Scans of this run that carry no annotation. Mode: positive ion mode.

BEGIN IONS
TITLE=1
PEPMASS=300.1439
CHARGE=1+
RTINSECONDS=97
168.1973 14
170.1423 12
189.1843 10
212.2158 10
224.8926 12
226.1640 18
239.9747 11
255.9872 11
282.2415 100
283.2548 87
END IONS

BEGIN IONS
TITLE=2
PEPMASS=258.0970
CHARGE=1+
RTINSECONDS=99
173.0864 21
186.1089 25
198.2448 38
200.0095 24
201.1547 24
215.0084 16
216.0247 13
216.9851 66
240.2818 37
241.1242 100
END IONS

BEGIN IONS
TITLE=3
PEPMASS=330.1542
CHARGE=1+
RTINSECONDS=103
186.0947 88
187.1131 32
245.0509 100
248.1321 47
253.0347 34
254.1743 33
272.3057 33
288.0396 51
289.0407 47
313.2950 47
END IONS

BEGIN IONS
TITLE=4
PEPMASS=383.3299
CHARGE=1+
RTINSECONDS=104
157.1092 8
253.3069 8
271.2560 5
323.0941 12
324.9342 5
337.3466 5
354.9777 4
365.2816 73
366.3979 5
383.3318 100
END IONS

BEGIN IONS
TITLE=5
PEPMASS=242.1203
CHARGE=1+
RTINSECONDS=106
137.1578 21
181.1600 16
182.1196 100
200.9638 25
201.9819 18
205.1816 15
206.2334 24
223.2649 18
224.2464 89
225.1962 48
END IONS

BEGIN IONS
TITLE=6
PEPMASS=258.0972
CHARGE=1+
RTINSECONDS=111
152.1311 25
197.0863 20
197.9075 53
199.2049 21
201.1697 20
215.1679 15
216.1750 33
216.8763 100
239.2843 73
240.1945 86
END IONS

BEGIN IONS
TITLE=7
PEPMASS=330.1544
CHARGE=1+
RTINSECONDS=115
145.1148 54
186.1277 84
247.9668 41
270.9403 31
272.2406 51
288.8450 23
311.0549 57
312.1537 100
313.0610 100
321.3558 38
END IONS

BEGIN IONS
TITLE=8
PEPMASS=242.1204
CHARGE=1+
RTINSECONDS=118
105.9858 18
156.1248 15
181.9988 100
196.0631 13
197.9801 12
200.0027 13
200.8907 24
206.1750 26
223.2154 34
225.1972 64
END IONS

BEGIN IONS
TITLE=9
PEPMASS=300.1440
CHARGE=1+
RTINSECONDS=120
95.1090 19
199.0956 18
222.1160 13
229.2243 13
240.1469 42
241.2258 15
259.0373 25
265.2246 30
282.2039 69
283.1579 100
END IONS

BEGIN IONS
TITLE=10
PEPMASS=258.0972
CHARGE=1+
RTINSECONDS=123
87.0741 37
104.1339 28
156.9367 22
159.1414 25
186.0471 30
190.1787 23
215.1805 18
216.8217 100
240.1984 45
241.1931 26
END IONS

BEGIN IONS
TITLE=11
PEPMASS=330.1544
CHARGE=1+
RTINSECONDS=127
186.1684 52
247.1400 32
251.0356 28
253.9557 45
258.0982 42
263.2563 27
267.2668 25
286.8932 80
311.8894 100
313.1601 97
END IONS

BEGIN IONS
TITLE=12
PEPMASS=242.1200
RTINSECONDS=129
97.1308 12
182.1722 100
184.0139 20
197.1426 84
200.0652 34
201.0092 21
207.1945 14
214.1680 45
224.2527 70
225.2110 19
END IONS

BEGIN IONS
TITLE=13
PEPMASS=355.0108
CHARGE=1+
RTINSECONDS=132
247.0384 14
281.1607 21
293.0175 35
294.9637 54
296.9448 11
308.9768 100
311.1375 19
323.0677 26
337.1241 80
338.0735 16
END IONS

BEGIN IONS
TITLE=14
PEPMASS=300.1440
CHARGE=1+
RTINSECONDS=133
168.1565 2
215.1924 2
241.0986 2
242.2330 2
254.0495 3
256.1086 4
264.0873 2
282.2229 11
283.2267 16
300.1442 100
END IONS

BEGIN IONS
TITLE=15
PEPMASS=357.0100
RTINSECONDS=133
247.0920 11
252.9965 2
267.0126 3
295.0082 2
295.9933 2
296.9867 18
311.0023 16
313.0175 2
325.1176 2
357.0078 100
END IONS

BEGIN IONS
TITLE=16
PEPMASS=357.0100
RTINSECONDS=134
247.1494 19
283.1535 21
294.9725 58
296.9952 66
311.0234 95
313.0404 22
338.3633 18
339.1695 100
340.2374 20
348.7008 37
END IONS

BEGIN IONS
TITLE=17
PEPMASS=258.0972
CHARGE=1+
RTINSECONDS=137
104.0817 82
117.0663 59
212.0794 37
214.0585 30
216.8748 24
226.1755 21
230.1354 16
239.2364 49
240.1917 100
241.1032 57
END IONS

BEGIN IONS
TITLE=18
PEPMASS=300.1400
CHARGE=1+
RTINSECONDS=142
168.0694 6
198.9309 11
254.1407 10
255.0413 6
268.1395 13
272.2921 7
281.2145 6
282.2401 39
283.2006 100
285.1000 6
END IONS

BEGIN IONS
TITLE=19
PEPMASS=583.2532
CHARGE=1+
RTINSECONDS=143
295.0789 8
296.0718 13
297.1063 52
299.1245 6
509.2113 2
538.2299 7
539.2410 8
565.2596 7
566.2115 7
583.2467 100
END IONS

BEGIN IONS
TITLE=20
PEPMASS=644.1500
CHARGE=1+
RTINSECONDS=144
586.3403 5
612.2784 7
613.5643 6
616.3076 7
617.2659 11
625.4902 7
626.2307 16
627.1834 24
635.2230 100
635.8927 20
END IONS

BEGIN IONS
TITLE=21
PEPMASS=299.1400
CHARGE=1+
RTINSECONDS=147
199.1406 46
211.2699 26
225.2717 18
239.2383 30
253.2846 14
264.1297 21
267.0773 17
270.8717 13
281.1662 100
282.2398 31
END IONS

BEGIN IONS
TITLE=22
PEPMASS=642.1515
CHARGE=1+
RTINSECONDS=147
128.9533 2
133.0853 2
140.0686 1
164.9199 2
254.0925 3
569.1240 1
583.1355 2
613.1461 4
614.1553 2
642.1523 100
END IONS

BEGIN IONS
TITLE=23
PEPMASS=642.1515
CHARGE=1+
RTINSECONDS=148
525.2534 35
529.1761 30
559.9165 54
582.2336 91
603.7311 31
609.7197 67
624.3117 79
625.3223 100
633.3198 34
633.9599 44
END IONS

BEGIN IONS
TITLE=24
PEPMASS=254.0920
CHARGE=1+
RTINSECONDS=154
172.1030 79
179.1564 27
194.1937 17
195.1776 100
207.1572 20
221.1624 15
222.1505 29
235.1331 59
236.2237 81
237.1486 17
END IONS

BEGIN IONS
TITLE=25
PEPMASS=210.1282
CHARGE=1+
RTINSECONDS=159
148.1058 2
149.0787 5
150.0849 16
151.0913 7
163.1168 3
164.1229 3
191.0893 28
192.0955 100
193.1016 47
193.1334 2
END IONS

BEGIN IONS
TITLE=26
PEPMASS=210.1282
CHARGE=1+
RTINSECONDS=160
191.0991 30
192.1172 100
193.0777 53
END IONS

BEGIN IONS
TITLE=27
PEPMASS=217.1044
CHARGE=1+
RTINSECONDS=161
114.1210 10
130.0708 11
131.9964 16
143.1418 21
147.1156 19
155.0391 63
157.1921 11
173.1184 79
199.1067 100
200.2052 8
END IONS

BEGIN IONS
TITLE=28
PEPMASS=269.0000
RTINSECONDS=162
104.9920 100
181.0833 3
186.9952 30
210.0520 1
END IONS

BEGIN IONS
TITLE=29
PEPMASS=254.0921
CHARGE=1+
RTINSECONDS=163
184.2263 9
195.1918 46
197.0549 9
210.1346 11
212.1955 11
217.1586 12
222.2027 16
235.1469 26
236.2020 100
237.1815 14
END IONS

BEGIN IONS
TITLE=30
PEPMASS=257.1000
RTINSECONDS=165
117.0375 23
131.1192 10
159.0958 100
177.1952 5
182.2017 4
193.1294 7
197.2131 7
199.0779 5
225.2085 11
240.2351 37
END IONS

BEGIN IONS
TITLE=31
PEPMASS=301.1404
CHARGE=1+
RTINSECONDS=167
139.1521 13
213.1140 23
241.1878 74
242.0076 25
255.2371 51
257.1125 24
265.1879 11
273.2129 12
283.1383 94
284.0863 100
END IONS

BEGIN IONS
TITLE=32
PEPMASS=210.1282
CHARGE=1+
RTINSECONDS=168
137.1122 2
149.0789 5
150.0849 16
151.0913 7
163.1166 2
164.1232 3
191.0892 28
192.0955 100
193.1016 48
193.1320 20
END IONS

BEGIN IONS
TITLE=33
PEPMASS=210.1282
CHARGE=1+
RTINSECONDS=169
150.0590 3
168.0473 2
191.0807 26
192.0651 100
193.1055 43
END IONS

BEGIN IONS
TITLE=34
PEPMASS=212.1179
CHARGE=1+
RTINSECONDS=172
94.0951 30
116.1524 11
118.9693 33
124.0761 9
126.0103 16
135.0791 17
152.1160 22
153.0582 28
169.1913 10
194.1622 100
END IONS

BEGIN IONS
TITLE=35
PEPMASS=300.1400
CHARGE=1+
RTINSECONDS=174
203.1804 7
240.2704 1
241.1392 16
255.1828 2
259.2037 9
268.1147 2
272.1698 2
277.2154 2
282.3183 11
283.1563 100
END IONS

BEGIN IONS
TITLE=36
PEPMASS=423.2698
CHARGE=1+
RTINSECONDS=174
123.0401 55
126.0861 44
128.9523 100
164.9196 77
209.0769 44
262.0877 70
265.1417 49
363.1795 69
364.9647 73
412.4239 55
END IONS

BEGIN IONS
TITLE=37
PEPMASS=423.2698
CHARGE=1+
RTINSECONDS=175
305.0862 9
340.9606 9
363.2883 27
365.1115 15
379.1713 10
381.2617 8
391.2695 10
405.2068 100
406.2728 16
414.9201 9
END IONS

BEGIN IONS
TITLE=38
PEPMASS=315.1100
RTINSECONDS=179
85.0360 12
153.1526 9
255.1309 100
256.1581 17
257.1339 4
274.2883 5
283.0280 55
287.1831 6
297.0886 26
297.9853 2
END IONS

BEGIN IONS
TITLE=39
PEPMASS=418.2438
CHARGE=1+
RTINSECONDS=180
337.1008 4
355.4170 4
358.2012 8
359.3499 5
373.3006 5
386.3090 7
399.4165 6
400.2924 27
401.2198 22
418.2476 100
END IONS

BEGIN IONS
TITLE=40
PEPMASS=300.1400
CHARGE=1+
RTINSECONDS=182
171.1597 2
210.2542 4
241.3013 1
259.2379 6
263.9310 2
268.1486 2
272.1514 2
282.3234 7
283.1069 100
284.0853 2
END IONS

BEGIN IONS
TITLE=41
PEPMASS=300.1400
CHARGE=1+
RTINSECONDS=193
169.0990 2
171.1872 1
241.2429 5
255.1313 3
259.0511 3
272.2047 3
283.0098 100
283.9093 3
292.0545 1
300.1368 47
END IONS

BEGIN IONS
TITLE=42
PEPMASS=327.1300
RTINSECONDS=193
109.0444 10
110.0478 6
262.1019 3
263.1054 23
264.1079 2
269.0611 19
270.0690 11
281.1158 4
308.1633 4
327.1269 100
END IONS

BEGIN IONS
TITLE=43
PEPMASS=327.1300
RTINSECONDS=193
251.0522 23
253.3057 11
262.2597 8
263.2292 36
267.1976 16
269.1101 100
270.0682 49
281.1831 40
283.3120 8
309.2776 22
END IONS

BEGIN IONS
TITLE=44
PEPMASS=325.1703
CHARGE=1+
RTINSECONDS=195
109.0831 18
247.2295 3
262.0620 83
263.0554 7
265.1807 6
267.2445 4
280.0245 100
281.0920 6
307.1516 34
308.1615 4
END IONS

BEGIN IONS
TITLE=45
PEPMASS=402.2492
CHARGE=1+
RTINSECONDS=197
122.1157 7
235.0396 4
321.0762 7
342.0626 6
366.1984 4
367.1114 5
383.3842 17
384.3952 24
385.2455 10
402.2434 100
END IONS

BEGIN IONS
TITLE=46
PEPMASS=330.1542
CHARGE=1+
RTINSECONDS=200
133.0633 3
145.1041 8
186.0578 12
195.1372 1
196.1406 1
258.0971 1
269.1738 1
270.1776 4
271.1924 1
330.1546 100
END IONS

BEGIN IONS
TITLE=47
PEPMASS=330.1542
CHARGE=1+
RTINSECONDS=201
216.2640 5
255.1245 10
256.1749 14
269.2885 15
270.2147 43
271.2831 31
294.1371 7
311.2991 29
312.1960 100
313.1854 19
END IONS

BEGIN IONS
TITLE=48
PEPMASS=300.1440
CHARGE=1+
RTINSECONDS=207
106.1269 3
154.1745 3
167.9731 4
240.0016 6
242.0484 3
256.1718 2
258.9339 4
281.2006 6
282.2744 22
283.1516 100
END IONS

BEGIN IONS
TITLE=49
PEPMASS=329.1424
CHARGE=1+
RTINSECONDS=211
133.0204 35
160.1429 22
215.1222 15
216.1829 68
247.0089 36
251.0188 41
252.9868 52
255.0852 19
269.0446 49
311.2630 100
END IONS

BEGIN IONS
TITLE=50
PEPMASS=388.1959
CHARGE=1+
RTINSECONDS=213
113.0594 100
133.0857 2
183.0648 9
241.1070 10
END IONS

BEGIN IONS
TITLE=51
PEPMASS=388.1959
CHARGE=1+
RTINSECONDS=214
113.0235 46
241.0496 13
369.1129 2
371.0267 100
371.9854 1
END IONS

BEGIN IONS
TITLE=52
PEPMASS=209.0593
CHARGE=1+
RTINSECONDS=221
139.0845 1
149.0245 100
162.9324 2
167.0993 50
191.0452 93
192.1114 3
END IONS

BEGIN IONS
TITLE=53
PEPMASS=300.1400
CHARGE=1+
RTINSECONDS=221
147.1938 6
227.2739 5
241.1967 6
241.9990 5
254.2354 5
256.0856 8
258.9603 5
264.2964 4
282.1750 30
283.1522 100
END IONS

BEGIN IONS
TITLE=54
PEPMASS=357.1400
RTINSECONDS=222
215.1234 42
221.1433 73
229.1340 35
235.2521 27
243.1797 54
247.1450 68
261.1110 51
275.1615 55
321.2857 34
339.2178 100
END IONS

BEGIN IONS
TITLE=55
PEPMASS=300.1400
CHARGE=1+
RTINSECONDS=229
188.2411 6
189.1083 5
201.0749 4
242.2307 5
257.2918 5
258.9320 10
268.2625 8
281.0954 7
282.1848 22
283.2052 100
END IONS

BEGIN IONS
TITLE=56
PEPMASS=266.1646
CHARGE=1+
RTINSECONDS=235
72.0618 99
145.1617 4
176.1698 4
195.1629 100
207.1845 4
209.1077 37
223.1797 11
247.2909 11
248.1179 3
249.1829 10
END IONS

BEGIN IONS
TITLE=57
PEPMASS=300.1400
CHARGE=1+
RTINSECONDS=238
240.1179 3
243.1612 4
244.2378 3
254.0833 3
255.3073 5
258.8900 3
263.1705 3
265.1431 5
282.3402 12
283.1947 100
END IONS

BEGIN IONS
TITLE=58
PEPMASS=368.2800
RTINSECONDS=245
85.0419 44
109.1442 16
123.0682 12
133.1035 16
189.1086 100
207.2461 66
309.1320 72
323.9570 18
350.2566 55
351.2687 21
END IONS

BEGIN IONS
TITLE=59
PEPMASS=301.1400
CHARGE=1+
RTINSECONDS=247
217.1673 3
233.0758 5
240.2090 7
241.0302 11
255.0589 6
257.1337 7
266.1217 3
283.1543 20
284.1703 6
301.1384 100
END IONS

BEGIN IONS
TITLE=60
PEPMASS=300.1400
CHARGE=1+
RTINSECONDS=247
168.0612 12
200.0609 10
213.0000 7
227.1240 5
239.9480 9
243.1067 6
258.2299 6
258.9367 12
272.2178 5
283.1571 100
END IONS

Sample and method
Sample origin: Homo sapiens
MS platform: LTQ Velos ETD
Method: LC-MS/MS lipidomics positive mode
Clinical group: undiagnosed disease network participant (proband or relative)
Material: blood plasma
Dataset: Undiagnosed Disease Network Study Results, Plasma lipidomics and metabolomics
Tags: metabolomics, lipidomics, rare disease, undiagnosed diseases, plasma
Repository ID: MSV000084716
